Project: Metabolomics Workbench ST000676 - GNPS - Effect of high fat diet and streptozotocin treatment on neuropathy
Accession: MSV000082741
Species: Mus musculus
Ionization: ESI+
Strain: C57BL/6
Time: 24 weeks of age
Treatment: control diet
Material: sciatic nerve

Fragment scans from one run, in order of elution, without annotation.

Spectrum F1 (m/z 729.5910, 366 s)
125.000 <2>
146.982 <3>
184.073 <50>
524.476 <4>
546.459 <9>
669.446 <2>
670.452 <16>
711.581 <6>
727.258 <4>
729.582 <100>

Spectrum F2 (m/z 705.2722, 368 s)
184.073 <100>
185.076 <10>

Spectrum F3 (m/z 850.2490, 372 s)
184.073 <4>
223.060 <3>
267.001 <3>
281.052 <6>
297.083 <2>
341.020 <5>
355.070 <29>
371.103 <24>
429.089 <10>
445.121 <15>
503.111 <4>
519.136 <2>
577.138 <2>
577.519 <2>
587.545 <6>
651.530 <7>
665.549 <27>
732.555 <38>
733.555 <2>
763.454 <6>
815.216 <10>
850.250 <100>

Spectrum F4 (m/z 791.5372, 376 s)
184.073 <14>
605.540 <4>
606.547 <21>
650.518 <19>
732.548 <13>
733.556 <100>

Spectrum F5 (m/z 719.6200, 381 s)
184.074 <100>
185.076 <34>
186.078 <14>
578.516 <20>
701.588 <6>

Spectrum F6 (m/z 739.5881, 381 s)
556.508 <59>
598.485 <4>
624.512 <11>
680.497 <100>
737.176 <5>

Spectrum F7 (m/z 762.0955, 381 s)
184.073 <100>
185.076 <24>
186.078 <17>
386.277 <8>
577.517 <27>
582.544 <8>

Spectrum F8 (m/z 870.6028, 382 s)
184.075 <19>
610.590 <6>
683.592 <10>
684.600 <8>
685.600 <28>
782.574 <13>
783.571 <83>
790.659 <100>
870.607 <63>

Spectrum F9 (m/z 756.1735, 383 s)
146.982 <6>
184.073 <100>
185.076 <10>
571.459 <4>
572.460 <12>
572.485 <5>
576.517 <5>
696.445 <9>
696.481 <9>
697.493 <5>
738.595 <12>
754.526 <11>

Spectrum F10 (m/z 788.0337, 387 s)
184.072 <12>
603.531 <100>

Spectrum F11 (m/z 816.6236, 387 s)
184.072 <10>
631.564 <100>
675.533 <21>
758.567 <86>

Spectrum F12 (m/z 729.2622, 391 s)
184.074 <63>
264.270 <7>
265.271 <5>
282.283 <4>
284.290 <8>
390.280 <4>
548.541 <66>
549.544 <69>
566.556 <78>
567.554 <100>
587.522 <5>
588.492 <5>
670.457 <6>
711.555 <9>

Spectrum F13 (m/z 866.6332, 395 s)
184.074 <6>
681.581 <100>
808.583 <70>

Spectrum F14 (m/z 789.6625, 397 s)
184.073 <21>
603.533 <5>
604.538 <49>
731.607 <100>

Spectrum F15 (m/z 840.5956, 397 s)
655.563 <100>
782.568 <33>

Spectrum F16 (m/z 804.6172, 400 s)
184.073 <12>
605.547 <48>
619.568 <34>
663.528 <7>
746.570 <100>

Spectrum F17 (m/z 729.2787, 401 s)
264.268 <27>
265.271 <12>
530.529 <5>
531.529 <11>
548.541 <19>
549.543 <35>
566.554 <4>
567.555 <8>
710.595 <29>
711.595 <100>

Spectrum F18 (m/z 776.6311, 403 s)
184.073 <8>
339.292 <6>
340.294 <6>
385.274 <54>
386.278 <100>
387.282 <70>
390.277 <35>
391.281 <51>
392.282 <28>
509.284 <7>
510.290 <6>
591.540 <11>
633.524 <5>
634.527 <8>
635.533 <69>
718.570 <22>
758.540 <9>
774.078 <4>

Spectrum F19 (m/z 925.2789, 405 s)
264.261 <5>
341.007 <5>
355.058 <12>
355.077 <4>
356.069 <12>
371.105 <15>
372.101 <10>
429.081 <11>
445.116 <9>
446.122 <8>
612.635 <6>
630.616 <5>
630.659 <7>
631.617 <9>
631.638 <4>
792.666 <62>
793.671 <59>
810.616 <6>
810.678 <31>
811.652 <5>
811.686 <19>
811.718 <9>
890.249 <6>
890.628 <29>
890.668 <7>
891.639 <55>
891.690 <5>
925.267 <100>

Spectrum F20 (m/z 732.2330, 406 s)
184.074 <100>
185.078 <7>
713.611 <4>

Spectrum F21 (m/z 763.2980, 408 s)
184.074 <100>
185.076 <38>
186.078 <24>
761.159 <4>

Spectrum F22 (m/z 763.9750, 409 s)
124.999 <4>
184.074 <100>
185.077 <46>
186.078 <34>
187.081 <4>
761.162 <6>

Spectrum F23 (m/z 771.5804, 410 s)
184.073 <28>
262.254 <7>
263.257 <6>
573.545 <25>
590.552 <7>
591.553 <29>
599.499 <8>
630.545 <12>
723.495 <12>
753.607 <96>
760.583 <100>
761.591 <10>

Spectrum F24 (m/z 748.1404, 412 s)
184.073 <83>
364.255 <6>
385.272 <19>
549.540 <5>
566.558 <8>
567.554 <64>
568.554 <7>
577.522 <17>
578.519 <7>
584.557 <12>
585.565 <86>
586.570 <23>
605.551 <100>
606.549 <12>
607.509 <9>
705.470 <8>
718.545 <19>

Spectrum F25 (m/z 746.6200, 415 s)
184.074 <20>
577.519 <4>
603.531 <8>
604.538 <13>
605.544 <100>

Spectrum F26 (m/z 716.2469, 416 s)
184.076 <38>
325.274 <23>
326.271 <5>
339.286 <15>
339.297 <33>
340.288 <46>
340.312 <9>
341.296 <18>
376.267 <8>
376.280 <7>
377.259 <18>
377.275 <7>
378.269 <4>
390.285 <4>
573.540 <5>
574.517 <5>
574.533 <28>
575.487 <74>
575.508 <100>
575.539 <23>
577.543 <8>
601.505 <49>
601.537 <17>
699.404 <6>

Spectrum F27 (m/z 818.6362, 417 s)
184.073 <13>
633.582 <98>
677.551 <42>
760.586 <100>

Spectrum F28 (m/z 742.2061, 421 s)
264.269 <24>
278.287 <4>
421.276 <6>
544.548 <15>
546.564 <8>
562.557 <55>
601.496 <5>
601.532 <50>
603.521 <7>
627.532 <56>
627.561 <7>
724.606 <100>
725.521 <14>

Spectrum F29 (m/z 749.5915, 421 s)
184.073 <14>
185.077 <2>
313.274 <30>
314.278 <24>
551.502 <11>
552.507 <49>
569.512 <3>
570.516 <15>
608.553 <4>
749.589 <100>

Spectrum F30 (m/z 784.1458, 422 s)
184.074 <100>
185.078 <5>
262.255 <5>
574.555 <6>
578.521 <7>
586.556 <20>
592.588 <5>
599.492 <4>
600.504 <18>
604.536 <6>
604.569 <11>
628.558 <6>
642.555 <5>
724.497 <11>
765.639 <9>
766.620 <51>
766.664 <4>

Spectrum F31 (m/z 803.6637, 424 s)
184.074 <29>
388.261 <15>
389.264 <12>
390.276 <33>
391.278 <26>
413.305 <59>
414.307 <68>
415.319 <19>
416.319 <17>
537.305 <6>
537.326 <4>
603.536 <7>
604.525 <4>
604.548 <8>
605.595 <6>
618.567 <7>
623.615 <7>
641.626 <12>
661.550 <6>
662.556 <59>
744.549 <5>
745.540 <5>
745.570 <4>
785.565 <9>
785.670 <5>
786.640 <5>
801.036 <4>
803.666 <100>

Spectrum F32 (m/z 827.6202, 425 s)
184.073 <20>
225.097 <5>
603.534 <100>
627.543 <10>
628.543 <12>
629.612 <4>
630.573 <8>
642.584 <6>
647.611 <9>
647.643 <10>
664.633 <4>
665.628 <16>
684.602 <4>
724.514 <4>
768.551 <11>
769.562 <22>
792.633 <23>
809.667 <32>
810.632 <20>

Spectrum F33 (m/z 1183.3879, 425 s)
289.151 <6>
402.233 <2>
588.318 <2>
614.330 <3>
713.399 <3>
803.396 <2>
831.033 <3>
887.571 <3>
902.478 <3>
937.106 <7>
993.649 <7>
994.155 <2>
1014.567 <3>
1049.642 <2>
1050.194 <6>
1087.341 <8>
1087.674 <3>
1120.361 <35>
1120.697 <12>
1123.729 <7>
1139.372 <6>
1139.699 <2>
1173.262 <9>
1173.763 <3>
1177.383 <2>
1177.712 <9>
1178.047 <3>
1183.386 <100>

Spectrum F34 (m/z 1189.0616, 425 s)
289.151 <5>
937.105 <6>
993.647 <5>
1050.195 <7>
1087.339 <7>
1120.358 <33>
1120.697 <9>
1139.372 <5>
1173.265 <7>
1177.706 <9>
1183.385 <100>
1183.719 <29>
1184.057 <5>
1189.058 <11>

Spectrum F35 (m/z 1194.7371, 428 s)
1087.345 <6>
1120.360 <31>
1120.689 <12>
1123.722 <4>
1139.368 <6>
1173.263 <7>
1177.712 <7>
1178.041 <4>
1183.383 <100>
1183.720 <37>
1184.053 <7>
1189.056 <11>
1189.396 <7>
1194.738 <9>

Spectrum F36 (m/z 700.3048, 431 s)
264.270 <14>
309.243 <8>
311.260 <100>
313.272 <30>
337.273 <31>
339.291 <16>
364.255 <12>
390.268 <44>
390.284 <50>
559.507 <45>

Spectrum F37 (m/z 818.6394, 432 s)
184.073 <41>
633.581 <100>
760.586 <79>

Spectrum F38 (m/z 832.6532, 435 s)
184.073 <11>
647.596 <10>
652.603 <9>
774.599 <100>
814.650 <15>
832.646 <66>

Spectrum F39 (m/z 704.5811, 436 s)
311.258 <7>
312.261 <10>
313.271 <16>
314.277 <16>
315.281 <9>
339.289 <42>
340.293 <71>
341.296 <47>
364.261 <22>
365.265 <33>
366.267 <20>
390.277 <5>
391.279 <10>
392.287 <9>
393.296 <5>
463.302 <4>
464.305 <4>
561.526 <5>
562.530 <8>
563.536 <100>
686.538 <7>

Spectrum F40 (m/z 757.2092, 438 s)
264.267 <42>
265.272 <8>
558.564 <14>
559.565 <7>
576.570 <44>
577.576 <23>
587.531 <4>
594.576 <6>
595.589 <4>
738.621 <100>
739.623 <77>

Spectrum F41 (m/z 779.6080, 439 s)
387.289 <8>
388.292 <9>
389.304 <51>
390.305 <78>
391.279 <21>
513.318 <6>
637.556 <8>
638.557 <100>

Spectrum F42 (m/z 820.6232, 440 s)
184.072 <14>
635.588 <1>
679.565 <4>
762.598 <33>
820.622 <100>

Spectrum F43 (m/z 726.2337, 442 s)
308.294 <4>
335.270 <4>
337.279 <15>
339.289 <100>
339.317 <7>
388.264 <63>
390.278 <27>
392.286 <6>
462.307 <20>
585.518 <79>
587.561 <6>
682.470 <4>

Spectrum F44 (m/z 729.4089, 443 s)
292.301 <4>
337.274 <8>
338.278 <9>
339.290 <100>
340.294 <93>
390.278 <65>
391.281 <60>
392.293 <5>
393.297 <4>
462.297 <9>
463.303 <10>
587.539 <10>
588.543 <70>
711.553 <10>

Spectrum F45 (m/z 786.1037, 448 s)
184.073 <100>
264.267 <5>
588.572 <10>
606.580 <13>
767.647 <9>
768.635 <47>

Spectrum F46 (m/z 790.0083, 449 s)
125.000 <9>
184.073 <100>
185.076 <36>
787.103 <12>

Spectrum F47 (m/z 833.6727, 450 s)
184.073 <6>
467.362 <1>
605.551 <11>
647.596 <1>
648.603 <8>
650.580 <5>
653.602 <1>
746.570 <10>
774.580 <8>
775.601 <1>
788.621 <1>
815.683 <1>
833.663 <100>

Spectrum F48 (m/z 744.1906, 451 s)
124.998 <5>
184.074 <33>
339.290 <15>
340.293 <10>
341.290 <7>
353.306 <6>
354.313 <9>
404.280 <5>
405.283 <5>
603.538 <100>
629.522 <9>
629.554 <4>

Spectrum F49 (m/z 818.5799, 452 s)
184.072 <6>
620.595 <6>
621.599 <25>
633.581 <100>
638.609 <24>
639.610 <56>
656.618 <32>
760.584 <33>
801.662 <60>

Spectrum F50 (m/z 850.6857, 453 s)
184.074 <9>
264.270 <5>
577.522 <5>
652.597 <26>
663.626 <12>
664.613 <5>
665.621 <21>
667.477 <5>
670.616 <24>
688.613 <6>
709.607 <23>
791.634 <5>
792.629 <29>
832.668 <100>

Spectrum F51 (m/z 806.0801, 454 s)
184.074 <100>
307.295 <5>
392.292 <24>
393.296 <14>
413.306 <50>
414.310 <44>
415.316 <8>
417.338 <9>
467.344 <5>
537.313 <7>
537.332 <5>
620.587 <4>
621.602 <8>
664.574 <24>
665.586 <6>
747.627 <7>
787.556 <6>
788.615 <8>
789.629 <6>
